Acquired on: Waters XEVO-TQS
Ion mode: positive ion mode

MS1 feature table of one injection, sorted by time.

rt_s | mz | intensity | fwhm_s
522 | 177.882 | 3.1e6 | 15
522 | 300.772 | 2.9e6 | 18
522 | 121.814 | 2.6e6 | 14
522 | 172.570 | 2.4e6 | 19
522 | 138.135 | 2.0e6 | 7
522 | 139.991 | 2.0e6 | 12
523 | 194.844 | 3.1e6 | 27
523 | 148.056 | 2.6e6 | 18
523 | 122.198 | 2.5e6 | 21
523 | 194.652 | 2.5e6 | 17
523 | 206.749 | 2.3e6 | 7
523 | 132.439 | 2.3e6 | 17
524 | 226.654 | 3.2e6 | 39
524 | 132.759 | 3.1e6 | 20
524 | 189.403 | 3.0e6 | 33
524 | 288.867 | 2.9e6 | 26
524 | 125.014 | 2.8e6 | 26
524 | 143.063 | 2.6e6 | 7
524 | 195.164 | 2.4e6 | 24
524 | 121.686 | 2.4e6 | 20
524 | 257.121 | 2.3e6 | 5
524 | 222.686 | 2.1e6 | 8
524 | 159.833 | 1.6e6 | 11
525 | 177.818 | 3.3e6 | 7
525 | 288.419 | 3.3e6 | 16
525 | 217.181 | 3.0e6 | 20
525 | 164.377 | 2.8e6 | 30
525 | 142.743 | 2.6e6 | 10
525 | 142.807 | 2.4e6 | 9
525 | 288.675 | 2.3e6 | 13
525 | 138.199 | 2.2e6 | 20
526 | 173.018 | 3.3e6 | 11
526 | 120.406 | 3.0e6 | 11
526 | 172.762 | 2.9e6 | 17
526 | 256.609 | 2.7e6 | 60
526 | 124.950 | 2.7e6 | 10
526 | 116.757 | 2.5e6 | 17
526 | 173.274 | 2.4e6 | 10
526 | 140.055 | 2.0e6 | 8
527 | 206.941 | 3.6e6 | 19
